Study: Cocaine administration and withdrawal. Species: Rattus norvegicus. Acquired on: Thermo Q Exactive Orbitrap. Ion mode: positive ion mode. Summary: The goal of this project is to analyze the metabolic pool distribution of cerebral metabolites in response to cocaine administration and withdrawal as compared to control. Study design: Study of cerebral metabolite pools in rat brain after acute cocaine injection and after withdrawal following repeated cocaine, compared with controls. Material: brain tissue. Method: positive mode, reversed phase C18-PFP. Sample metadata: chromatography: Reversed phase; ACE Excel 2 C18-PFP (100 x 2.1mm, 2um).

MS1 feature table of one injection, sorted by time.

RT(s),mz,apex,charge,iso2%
31,249.9,4.9e4,-,-
31,308.2,4.3e4,1,-
32,164.2,8.8e4,-,-
32,234.0,8.5e4,-,-
32,184.2,5.5e4,-,-
32,304.0,5.3e4,-,-
32,276.7,3.2e4,-,-
32,254.7,3.2e4,-,-
32,516.6,2.8e4,-,-
32,191.9,2.5e4,-,-
32,418.7,2.5e4,-,-
32,438.9,2.2e4,-,-
32,430.7,2.1e4,-,-
32,145.0,8.3e4,-,-
32,120.3,5.7e4,-,-
32,248.9,5.5e4,-,-
32,514.8,4.8e4,-,-
32,332.4,4.5e4,-,-
32,231.0,3.7e4,-,-
32,303.2,3.3e4,-,-
32,459.8,2.9e4,-,-
32,408.5,2.8e4,-,-
32,255.0,2.4e4,-,-
32,381.0,2.4e4,-,-
32,433.8,2.3e4,-,-
32,444.4,2.3e4,-,-
32,290.9,2.3e4,-,-
32,324.0,2.2e4,-,-
32,468.5,2.2e4,-,-
33,136.3,5.9e4,-,-
33,514.2,4.5e4,-,-
33,641.0,3.1e4,-,-
33,437.2,3.0e4,-,-
33,471.9,2.9e4,-,-
33,428.1,2.7e4,-,-
33,545.8,2.7e4,-,-
33,212.4,2.6e4,-,-
33,457.8,2.6e4,-,-
33,518.2,2.5e4,-,-
33,334.7,2.5e4,-,-
33,474.5,2.3e4,-,-
33,230.2,2.3e4,-,-
33,470.7,2.2e4,-,-
33,473.6,2.2e4,-,-
33,194.8,8.0e4,-,-
33,251.0,6.8e4,-,-
33,401.4,5.9e4,-,-
33,247.9,5.2e4,-,-
33,161.1,5.0e4,-,-
33,305.6,4.8e4,-,-
33,551.5,4.7e4,-,-
33,543.1,4.4e4,-,-
33,472.6,4.0e4,-,-
33,190.2,3.1e4,-,-
33,548.0,2.9e4,-,-
33,441.3,2.7e4,-,-
33,438.5,2.7e4,-,-
33,437.8,2.7e4,-,-
33,417.2,2.7e4,-,-
33,500.4,2.6e4,1,-
33,584.8,2.4e4,-,-
33,528.0,2.4e4,-,-
33,558.7,2.3e4,-,-
33,372.0,2.1e4,-,-
34,400.4,7.7e4,-,-
34,265.1,5.7e4,-,-
34,306.5,4.7e4,-,-
34,262.8,3.6e4,-,-
34,286.8,3.3e4,-,-
34,415.3,3.0e4,-,-
34,348.5,3.0e4,-,-
34,679.4,2.9e4,-,-
34,424.2,2.9e4,-,-
34,252.0,2.5e4,-,-
34,279.0,2.4e4,-,-
34,430.2,2.4e4,-,-
34,553.3,2.2e4,-,-
34,699.0,2.2e4,-,-
34,491.4,2.1e4,-,-
34,552.3,3.1e4,-,-
34,597.8,2.4e4,-,-
34,539.8,2.2e4,-,-
35,215.2,4.8e4,-,-
35,300.9,3.6e4,-,-
35,489.1,2.3e4,-,-
35,173.0,3.3e4,-,-
35,298.2,3.3e4,-,-
35,540.8,2.7e4,-,-
35,592.9,2.6e4,-,-
35,557.0,2.6e4,-,-
35,595.6,2.2e4,-,-
35,640.5,3.0e4,-,-
35,535.0,2.2e4,-,-
35,226.2,2.2e4,-,-
36,80.3,4.5e4,-,-
36,954.0,3.7e4,-,-
36,849.9,3.6e4,-,-
36,610.6,3.6e4,-,-
36,81.2,3.2e4,-,-
36,694.6,2.9e4,-,-
36,541.9,2.3e4,-,-
36,662.6,9.4e4,1,-
36,510.7,9.0e4,1,-
36,85.1,8.5e4,-,-
36,159.1,7.8e4,-,-
36,394.8,7.5e4,-,-
36,310.9,7.3e4,-,-
36,587.7,5.1e4,1,-
36,612.5,4.5e4,-,-
36,227.1,4.5e4,-,-
36,985.6,4.4e4,-,-
36,530.8,4.2e4,-,-
36,925.6,3.8e4,-,-
36,97.1,3.6e4,-,-
36,378.8,3.2e4,-,-
36,260.9,3.0e4,-,-
36,582.6,2.7e4,-,-
36,782.1,2.7e4,-,-
36,775.0,2.6e4,-,-
36,919.4,2.4e4,-,-
37,646.6,9.6e4,-,-
37,630.5,9.1e4,1,-
37,614.6,8.3e4,-,-
37,546.7,8.2e4,-,-
37,193.0,7.7e4,-,-
37,109.0,7.6e4,-,-
37,714.6,7.5e4,-,-
37,442.8,7.4e4,-,-
37,594.7,7.1e4,-,-
37,698.7,7.1e4,1,-
37,526.8,6.7e4,-,-
37,209.0,6.4e4,-,-
37,496.7,6.2e4,-,-
37,730.5,6.1e4,1,-
37,512.7,6.0e4,-,-
37,798.3,5.9e4,-,-
37,462.8,5.6e4,-,-
37,866.6,5.3e4,-,-
37,682.7,5.3e4,-,-
37,732.6,5.2e4,-,-
37,596.0,5.0e4,-,-
37,277.0,4.8e4,-,-
37,598.1,4.2e4,-,-
37,748.6,4.2e4,1,-
37,344.8,4.0e4,-,-
37,750.8,4.0e4,-,-
37,545.9,3.9e4,-,-
37,814.4,3.9e4,1,-
37,950.3,3.5e4,-,-
37,616.8,3.5e4,-,-
37,360.9,3.4e4,-,-
37,528.6,3.3e4,-,-
37,832.7,2.9e4,-,-
37,957.0,2.4e4,-,-
37,765.6,2.4e4,-,-
37,564.5,9.1e4,1,-
37,580.6,6.9e4,-,-
37,746.5,6.6e4,1,-
37,664.6,6.3e4,-,-
37,299.9,5.8e4,-,-
37,782.6,5.7e4,-,-
37,603.8,5.4e4,-,-
37,648.7,5.3e4,-,-
37,655.4,5.0e4,-,-
37,596.7,4.6e4,-,-
37,766.5,4.6e4,-,-
37,678.6,4.4e4,-,-
37,510.1,4.2e4,-,-
37,632.7,4.2e4,-,-
37,900.5,4.2e4,-,-
37,969.3,4.0e4,-,-
37,909.5,4.0e4,-,-
37,444.7,3.7e4,-,-
37,572.8,3.7e4,-,-
37,573.8,3.7e4,-,-
37,745.6,3.6e4,-,-
37,740.7,3.5e4,-,-
37,707.7,3.5e4,-,-
37,451.8,3.5e4,-,-
37,687.7,3.3e4,-,-
37,912.1,3.3e4,1,-
37,520.0,3.2e4,-,-
37,971.6,3.2e4,-,-
37,610.0,3.2e4,-,-
37,628.1,3.2e4,-,-
37,762.8,3.1e4,1,-
37,435.8,3.1e4,-,-
37,624.7,2.8e4,-,-
37,829.3,2.8e4,-,-
37,171.0,9.6e4,-,-
37,178.2,8.8e4,-,-
37,232.2,7.2e4,-,-
37,976.7,6.8e4,-,-
37,907.6,6.7e4,-,-
37,622.7,6.1e4,1,-
37,865.0,5.8e4,-,-
37,841.5,5.8e4,-,-
37,979.3,5.8e4,1,-
37,922.5,5.7e4,1,-
37,571.9,5.7e4,-,-
